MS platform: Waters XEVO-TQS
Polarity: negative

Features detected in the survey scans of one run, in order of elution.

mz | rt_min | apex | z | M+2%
513.635 | 4.69 | 2.8e7 | - | -
515.811 | 4.69 | 2.8e7 | - | -
515.747 | 4.69 | 2.7e7 | - | -
516.260 | 4.69 | 1.7e7 | - | -
516.452 | 4.69 | 1.6e7 | - | -
516.516 | 4.69 | 1.5e7 | - | -
516.324 | 4.69 | 1.4e7 | - | -
516.708 | 4.69 | 1.2e7 | - | -
516.836 | 4.69 | 1.0e7 | - | -
516.772 | 4.69 | 9.1e6 | - | -
516.964 | 4.69 | 5.7e6 | - | -
95.193 | 4.69 | 4.4e6 | - | -
517.476 | 4.69 | 2.8e6 | - | -
147.130 | 4.69 | 2.3e6 | - | -
219.298 | 4.69 | 2.3e6 | - | -
218.722 | 4.69 | 2.1e6 | - | -
311.504 | 4.69 | 2.0e6 | - | -
234.987 | 4.69 | 1.9e6 | - | -
268.732 | 4.69 | 1.9e6 | - | -
207.004 | 4.69 | 1.2e6 | - | -
134.386 | 4.72 | 2.0e6 | - | -
511.906 | 4.76 | 2.2e7 | - | -
513.379 | 4.76 | 8.8e6 | - | -
513.187 | 4.76 | 8.6e6 | - | -
218.850 | 4.76 | 2.0e6 | - | -
219.362 | 4.76 | 1.9e6 | - | -
154.814 | 4.76 | 1.8e6 | - | -
218.658 | 4.76 | 1.7e6 | - | -
339.165 | 4.76 | 1.6e6 | - | -
512.482 | 4.79 | 2.4e7 | - | -
511.778 | 4.79 | 2.0e7 | - | -
512.930 | 4.79 | 1.4e7 | - | -
293.256 | 4.79 | 1.2e7 | - | -
293.064 | 4.79 | 1.2e7 | - | -
293.192 | 4.79 | 1.1e7 | - | -
292.808 | 4.79 | 1.1e7 | - | -
513.122 | 4.79 | 8.2e6 | - | -
236.203 | 4.79 | 7.7e6 | - | -
293.576 | 4.79 | 7.6e6 | - | -
236.267 | 4.79 | 5.6e6 | - | -
235.691 | 4.79 | 5.5e6 | - | -
236.331 | 4.79 | 5.5e6 | - | -
236.395 | 4.79 | 5.4e6 | - | -
235.883 | 4.79 | 5.3e6 | - | -
292.680 | 4.79 | 5.3e6 | - | -
236.139 | 4.79 | 5.0e6 | - | -
236.459 | 4.79 | 5.0e6 | - | -
235.755 | 4.79 | 4.9e6 | - | -
294.280 | 4.79 | 4.3e6 | - | -
294.408 | 4.79 | 4.2e6 | - | -
221.411 | 4.79 | 4.1e6 | - | -
206.235 | 4.79 | 2.5e6 | - | -
294.600 | 4.79 | 2.4e6 | - | -
283.011 | 4.79 | 2.3e6 | - | -
123.947 | 4.79 | 1.8e6 | - | -
283.523 | 4.79 | 1.6e6 | - | -
293.448 | 4.83 | 9.8e6 | - | -
293.640 | 4.83 | 5.1e6 | - | -
293.768 | 4.83 | 5.1e6 | - | -
294.344 | 4.83 | 3.7e6 | - | -
324.695 | 4.83 | 2.8e6 | - | -
294.985 | 4.83 | 2.5e6 | - | -
136.819 | 4.83 | 1.8e6 | - | -
295.881 | 4.83 | 1.7e6 | - | -
294.729 | 4.83 | 1.7e6 | - | -
221.604 | 4.83 | 1.5e6 | - | -
512.418 | 4.86 | 3.0e7 | - | -
512.034 | 4.86 | 2.8e7 | - | -
512.610 | 4.86 | 2.8e7 | - | -
512.226 | 4.86 | 2.7e7 | - | -
512.674 | 4.86 | 2.4e7 | - | -
512.546 | 4.86 | 2.4e7 | - | -
512.802 | 4.86 | 2.2e7 | - | -
512.738 | 4.86 | 1.9e7 | - | -
511.714 | 4.86 | 1.7e7 | - | -
513.315 | 4.86 | 1.2e7 | - | -
513.507 | 4.86 | 6.7e6 | - | -
234.859 | 4.86 | 2.9e6 | - | -
132.849 | 4.86 | 2.5e6 | - | -
147.065 | 4.86 | 2.3e6 | - | -
314.066 | 4.86 | 2.0e6 | - | -
335.259 | 4.86 | 1.8e6 | - | -
137.204 | 4.86 | 1.7e6 | - | -
204.186 | 4.86 | 1.7e6 | - | -
132.785 | 4.89 | 2.8e6 | - | -
136.947 | 4.89 | 1.8e6 | - | -
95.385 | 4.89 | 1.3e6 | - | -
313.553 | 4.93 | 2.4e6 | - | -
282.819 | 4.93 | 2.3e6 | - | -
136.755 | 4.93 | 2.3e6 | - | -
233.066 | 4.93 | 1.9e6 | - | -
125.869 | 4.93 | 1.4e6 | - | -
155.070 | 4.93 | 1.4e6 | - | -
203.866 | 4.96 | 4.5e6 | - | -
94.617 | 4.96 | 3.9e6 | - | -
219.042 | 4.96 | 3.2e6 | - | -
496.348 | 4.96 | 3.2e6 | - | -
313.617 | 4.96 | 2.5e6 | - | -
138.228 | 4.96 | 1.3e6 | - | -
205.787 | 5.00 | 3.7e6 | - | -
